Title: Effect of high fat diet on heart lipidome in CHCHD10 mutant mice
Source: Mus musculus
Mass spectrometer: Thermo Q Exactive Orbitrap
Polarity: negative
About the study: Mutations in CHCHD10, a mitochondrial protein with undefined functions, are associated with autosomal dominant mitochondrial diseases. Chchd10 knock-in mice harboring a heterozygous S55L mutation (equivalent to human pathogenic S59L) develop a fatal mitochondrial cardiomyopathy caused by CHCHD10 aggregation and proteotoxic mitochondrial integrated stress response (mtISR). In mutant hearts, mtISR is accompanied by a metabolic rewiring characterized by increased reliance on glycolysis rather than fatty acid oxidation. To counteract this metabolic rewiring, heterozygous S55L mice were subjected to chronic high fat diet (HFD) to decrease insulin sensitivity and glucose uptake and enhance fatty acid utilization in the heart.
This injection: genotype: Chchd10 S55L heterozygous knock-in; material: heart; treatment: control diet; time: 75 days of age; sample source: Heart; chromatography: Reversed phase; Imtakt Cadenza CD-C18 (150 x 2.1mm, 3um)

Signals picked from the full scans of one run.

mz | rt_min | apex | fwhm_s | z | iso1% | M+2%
237.0616 | 2.07 | 1.3e5 | 5 | - | - | -
338.0730 | 2.07 | 9.2e4 | 6 | - | - | -
331.1147 | 2.07 | 8.0e4 | 3 | - | - | -
587.0994 | 2.07 | 7.6e4 | 3 | - | - | -
560.0797 | 2.07 | 6.9e4 | 12 | - | - | -
319.0936 | 2.07 | 6.4e4 | 7 | - | - | -
337.0888 | 2.07 | 5.8e4 | 5 | - | - | -
251.9950 | 2.09 | 5.7e5 | 7 | - | - | -
236.0210 | 2.09 | 3.6e5 | 7 | - | - | -
258.0498 | 2.09 | 1.9e5 | 7 | - | - | -
395.0609 | 2.09 | 1.6e5 | 6 | - | - | -
309.0464 | 2.09 | 1.6e5 | 6 | - | - | -
357.1058 | 2.09 | 1.2e5 | 12 | - | - | -
379.0868 | 2.09 | 9.0e4 | 7 | - | - | -
216.0685 | 2.09 | 8.8e4 | 6 | - | - | -
257.0758 | 2.09 | 8.3e4 | 7 | - | - | -
248.9246 | 2.09 | 6.0e4 | 7 | - | - | -
243.0274 | 2.09 | 5.1e4 | 7 | - | - | -
462.1734 | 2.09 | 5.0e4 | 5 | - | - | -
322.0447 | 2.09 | 4.7e4 | 13 | - | - | -
533.1055 | 2.09 | 4.5e4 | 11 | - | - | -
249.0613 | 2.09 | 4.4e4 | 7 | - | - | -
332.0308 | 2.09 | 4.2e4 | 5 | - | - | -
277.0736 | 2.11 | 3.8e5 | 8 | 1 | 10 | -
201.0381 | 2.11 | 1.7e5 | 8 | - | - | -
364.1070 | 2.11 | 1.6e5 | 7 | - | - | -
274.0336 | 2.11 | 1.3e5 | 7 | - | - | -
289.0380 | 2.11 | 1.2e5 | 6 | - | - | -
276.0774 | 2.11 | 1.1e5 | 7 | - | - | -
273.0495 | 2.11 | 1.0e5 | 6 | - | - | -
342.0879 | 2.11 | 8.7e4 | 9 | - | - | -
611.1453 | 2.11 | 8.7e4 | 36 | - | - | -
361.0891 | 2.11 | 8.7e4 | 6 | - | - | -
341.0796 | 2.11 | 6.1e4 | 7 | - | - | -
343.1180 | 2.11 | 6.1e4 | 6 | - | - | -
346.1272 | 2.11 | 5.9e4 | 8 | - | - | -
366.0500 | 2.11 | 5.5e4 | 7 | - | - | -
253.9925 | 2.11 | 4.8e4 | 6 | - | - | -
631.3132 | 2.11 | 4.5e4 | 6 | - | - | -
245.0482 | 2.11 | 4.4e4 | 5 | - | - | -
359.1251 | 2.13 | 2.7e5 | 9 | 1 | 25 | -
498.2899 | 2.13 | 1.5e5 | 12 | 1 | 35 | -
231.0318 | 2.13 | 1.3e5 | 6 | - | - | -
540.0544 | 2.13 | 7.8e4 | 15 | - | - | -
386.1140 | 2.13 | 6.6e4 | 8 | - | - | -
263.0087 | 2.13 | 4.3e4 | 5 | - | - | -
331.0843 | 2.15 | 1.1e5 | 8 | - | - | -
560.2764 | 2.15 | 7.3e4 | 9 | - | - | -
315.1747 | 2.15 | 6.0e4 | 6 | - | - | -
221.0124 | 2.15 | 5.9e4 | 9 | - | - | -
218.9823 | 2.15 | 4.3e4 | 7 | - | - | -
277.1228 | 2.17 | 2.3e5 | 8 | 1 | 11 | -
279.0723 | 2.17 | 1.2e5 | 9 | - | - | -
355.1103 | 2.17 | 7.3e4 | 8 | - | - | -
323.0985 | 2.19 | 5.5e5 | 9 | 1 | 14 | -
233.0668 | 2.19 | 1.6e5 | 11 | - | - | -
261.1345 | 2.19 | 1.1e5 | 8 | - | - | -
409.1653 | 2.19 | 4.5e4 | 6 | - | - | -
315.0974 | 2.19 | 4.3e4 | 7 | - | - | -
298.9432 | 2.23 | 9.7e4 | 7 | - | - | -
329.1907 | 2.25 | 6.0e5 | 8 | 1 | 19 | -
659.3956 | 2.29 | 5.0e4 | 8 | 1 | 51 | -
329.1148 | 2.37 | 1.8e5 | 10 | 1 | 20 | -
464.1829 | 2.41 | 5.3e4 | 23 | 1 | 39 | -
341.1150 | 2.43 | 8.0e4 | 11 | 1 | 28 | -
228.1607 | 2.45 | 5.9e4 | 11 | 1 | 19 | -
376.9692 | 2.49 | 4.9e4 | 10 | - | - | -
497.1682 | 2.53 | 9.1e4 | 18 | 1 | 30 | -
313.1199 | 2.57 | 2.2e5 | 26 | 1 | 21 | -
498.2904 | 2.59 | 8.8e4 | 13 | 1 | 31 | -
447.1351 | 2.63 | 1.2e5 | 8 | 1 | 20 | -
329.2339 | 2.69 | 1.3e5 | 11 | 1 | 22 | -
330.0698 | 2.73 | 4.2e4 | 57 | - | - | -
254.0158 | 2.89 | 4.8e4 | 52 | - | - | -
267.1145 | 2.95 | 6.8e4 | 11 | 1 | 20 | -
432.1784 | 3.02 | 4.4e4 | 10 | 1 | 25 | -
532.3616 | 3.06 | 5.1e4 | 10 | 1 | 36 | -
469.3655 | 3.08 | 1.0e5 | 11 | 1 | 33 | -
270.2081 | 3.10 | 5.9e4 | 11 | 1 | 17 | -
581.2418 | 3.18 | 1.9e5 | 11 | 1 | 35 | 8
511.2255 | 3.20 | 4.7e4 | 12 | 1 | 31 | -
499.2603 | 3.26 | 1.5e5 | 10 | 1 | 29 | -
785.4754 | 3.28 | 2.2e5 | 8 | 1 | 51 | 41
464.2770 | 3.28 | 1.3e5 | 8 | 1 | 30 | -
488.2385 | 3.28 | 9.8e4 | 11 | 1 | 23 | -
410.2220 | 3.30 | 5.4e5 | 8 | 1 | 23 | 29
329.0475 | 3.44 | 3.1e5 | 9 | 1 | 10 | 7
375.0530 | 3.44 | 1.2e5 | 9 | 1 | 16 | 6
392.0434 | 3.44 | 8.2e4 | 9 | 1 | 20 | -
365.0241 | 3.46 | 7.8e4 | 9 | 1 | 16 | 38
581.2419 | 3.52 | 3.1e5 | 11 | 1 | 37 | 8
267.1145 | 3.62 | 4.6e4 | 13 | 1 | 20 | -
431.1846 | 3.75 | 2.8e5 | 9 | 1 | 21 | 4
448.1750 | 3.75 | 1.4e5 | 9 | 1 | 25 | -
421.1561 | 3.75 | 1.2e5 | 9 | 1 | 21 | 29
311.2234 | 3.77 | 5.4e4 | 38 | 1 | 23 | -
297.1534 | 3.93 | 6.0e5 | 18 | 1 | 18 | 4
350.1260 | 3.93 | 8.4e4 | 9 | 1 | 15 | -
269.2127 | 4.08 | 4.2e4 | 15 | 1 | 24 | -
390.2406 | 4.14 | 9.8e4 | 9 | 1 | 21 | -
643.2903 | 4.24 | 9.3e4 | 9 | 1 | 38 | 9
581.2418 | 4.26 | 1.1e5 | 10 | 1 | 40 | 10
568.2691 | 4.28 | 5.7e5 | 10 | 1 | 32 | 7
539.2569 | 4.34 | 1.4e5 | 11 | 1 | 31 | -
586.3160 | 4.40 | 8.8e4 | 10 | 1 | 32 | 8
719.2144 | 4.42 | 5.0e4 | 8 | 1 | 32 | 27
704.2690 | 4.42 | 4.3e4 | 10 | 1 | 38 | -
755.2648 | 4.42 | 4.2e4 | 8 | 1 | 39 | -
687.2774 | 4.44 | 1.7e5 | 10 | 1 | 38 | 9
739.2487 | 4.44 | 5.3e4 | 8 | 1 | 32 | -
749.2480 | 4.44 | 5.2e4 | 10 | 1 | 35 | -
544.2687 | 4.48 | 1.2e5 | 9 | 1 | 29 | 3
498.3556 | 4.48 | 6.5e4 | 9 | 1 | 36 | -
481.3652 | 4.48 | 6.2e4 | 9 | 1 | 28 | -
379.1565 | 4.50 | 9.9e4 | 21 | 1 | 20 | -
595.2899 | 4.55 | 5.1e5 | 9 | 1 | 32 | 6
309.1747 | 4.55 | 2.3e5 | 9 | 1 | 15 | -
396.1465 | 4.55 | 1.1e5 | 13 | - | - | -
481.2578 | 4.55 | 7.8e4 | 10 | 1 | 25 | -
279.1639 | 4.57 | 1.2e5 | 9 | 1 | 14 | -
555.2736 | 4.61 | 1.5e5 | 10 | 1 | 34 | -
520.2687 | 4.61 | 1.1e5 | 10 | 1 | 30 | -
481.2028 | 4.63 | 5.2e4 | 9 | 1 | 36 | -
562.3160 | 4.71 | 7.4e4 | 15 | 1 | 30 | -
565.2729 | 4.79 | 2.6e5 | 12 | 1 | 29 | 5
531.2738 | 4.81 | 1.0e5 | 9 | 1 | 28 | -
421.2274 | 4.81 | 4.9e4 | 9 | 1 | 26 | -
353.2009 | 4.85 | 1.6e5 | 9 | 1 | 18 | 4
563.2569 | 4.90 | 6.0e4 | 12 | 1 | 29 | -
271.2281 | 4.96 | 7.3e4 | 17 | 1 | 22 | -
460.3286 | 4.96 | 4.5e4 | 15 | 1 | 29 | -
575.2610 | 4.96 | 4.2e4 | 8 | 1 | 36 | -
538.3155 | 4.98 | 3.6e5 | 10 | 1 | 27 | 5
512.2996 | 5.00 | 1.4e5 | 10 | 1 | 29 | -
748.3063 | 5.00 | 5.9e4 | 10 | 1 | 37 | -
680.3188 | 5.02 | 2.4e5 | 7 | 1 | 44 | 8
397.2266 | 5.02 | 1.5e5 | 7 | 1 | 24 | -
629.3213 | 5.02 | 1.4e5 | 8 | 1 | 38 | -
602.3027 | 5.02 | 9.9e4 | 7 | 1 | 30 | 27
591.2883 | 5.02 | 9.7e4 | 11 | 1 | 26 | -
664.3032 | 5.02 | 9.7e4 | 8 | 1 | 42 | -
485.0692 | 5.02 | 9.2e4 | 7 | 1 | 26 | -
552.3097 | 5.02 | 7.3e4 | 8 | 1 | 42 | -
742.2898 | 5.02 | 6.0e4 | 7 | 1 | 41 | -
758.2612 | 5.02 | 5.2e4 | 8 | 1 | 50 | 53
696.2925 | 5.02 | 4.2e4 | 7 | - | - | -
645.3052 | 5.06 | 5.7e4 | 8 | 1 | 36 | -
386.2373 | 5.08 | 8.7e4 | 7 | 1 | 24 | -
441.2531 | 5.08 | 8.0e4 | 8 | 1 | 24 | -
570.2841 | 5.12 | 1.0e5 | 11 | - | - | -
485.2795 | 5.14 | 4.8e4 | 8 | - | - | -
410.1620 | 5.16 | 1.5e5 | 16 | 1 | 19 | -
653.3019 | 5.16 | 1.4e5 | 10 | 1 | 34 | 13
393.1719 | 5.16 | 1.3e5 | 21 | 1 | 22 | -
571.2888 | 5.18 | 9.0e4 | 13 | - | - | -
295.2277 | 5.20 | 1.2e5 | 11 | 1 | 20 | -
508.2762 | 5.20 | 9.1e4 | 8 | - | - | -
303.2329 | 5.20 | 9.0e4 | 8 | 1 | 15 | -
323.1898 | 5.22 | 1.3e5 | 7 | 1 | 18 | -
640.3021 | 5.22 | 1.1e5 | 8 | 1 | 34 | -
622.2552 | 5.22 | 9.2e4 | 7 | 1 | 37 | -
407.2203 | 5.22 | 7.2e4 | 11 | 1 | 11 | -
672.2921 | 5.22 | 6.5e4 | 7 | - | - | -
734.2611 | 5.22 | 6.3e4 | 8 | 1 | 45 | 64
786.2764 | 5.22 | 5.1e4 | 7 | - | - | -
722.2237 | 5.22 | 4.9e4 | 7 | - | - | -
646.2891 | 5.22 | 4.7e4 | 7 | - | - | -
592.2659 | 5.24 | 4.6e5 | 8 | 1 | 32 | 7
656.3185 | 5.24 | 3.5e5 | 9 | 1 | 37 | 9
605.3212 | 5.24 | 2.3e5 | 7 | 1 | 29 | 4
528.3091 | 5.24 | 1.5e5 | 8 | 1 | 29 | -
609.2566 | 5.24 | 1.4e5 | 8 | 1 | 28 | -
578.3021 | 5.24 | 1.4e5 | 8 | 1 | 36 | 41
724.3062 | 5.24 | 9.2e4 | 9 | 1 | 48 | -
654.2366 | 5.24 | 8.8e4 | 7 | 1 | 35 | -
640.3256 | 5.24 | 8.4e4 | 7 | 1 | 35 | -
1067.6109 | 5.24 | 8.2e4 | 7 | 1 | 63 | -
718.2893 | 5.24 | 8.1e4 | 7 | 1 | 22 | -
624.2027 | 5.24 | 7.8e4 | 7 | - | - | -
582.2369 | 5.24 | 7.1e4 | 8 | 1 | 16 | -
450.2627 | 5.24 | 6.9e4 | 7 | - | - | -
644.2364 | 5.24 | 5.9e4 | 7 | 1 | 42 | -
673.3094 | 5.24 | 5.2e4 | 8 | - | - | -
1049.5652 | 5.24 | 4.4e4 | 7 | - | - | -
670.2085 | 5.24 | 4.4e4 | 8 | - | - | -
708.2896 | 5.24 | 4.3e4 | 7 | - | - | -
538.3150 | 5.26 | 5.6e5 | 11 | 1 | 33 | 8
293.1792 | 5.26 | 3.9e5 | 8 | 1 | 16 | 6
660.2534 | 5.26 | 9.2e4 | 9 | 1 | 39 | -
608.2395 | 5.26 | 5.9e4 | 8 | - | - | -
257.1146 | 5.30 | 4.7e4 | 245 | - | - | -
362.8751 | 5.31 | 4.3e4 | 9 | - | - | -
694.2890 | 5.33 | 2.1e5 | 7 | 1 | 28 | -
297.2434 | 5.33 | 1.9e5 | 14 | 1 | 23 | -
710.2603 | 5.33 | 1.8e5 | 8 | 1 | 37 | 63
762.2764 | 5.33 | 1.0e5 | 8 | 1 | 47 | -
241.1809 | 5.33 | 9.7e4 | 8 | - | - | -
768.2932 | 5.33 | 9.0e4 | 8 | - | - | -
778.2487 | 5.33 | 8.4e4 | 8 | 1 | 43 | 56
533.2886 | 5.33 | 7.2e4 | 7 | 1 | 37 | -
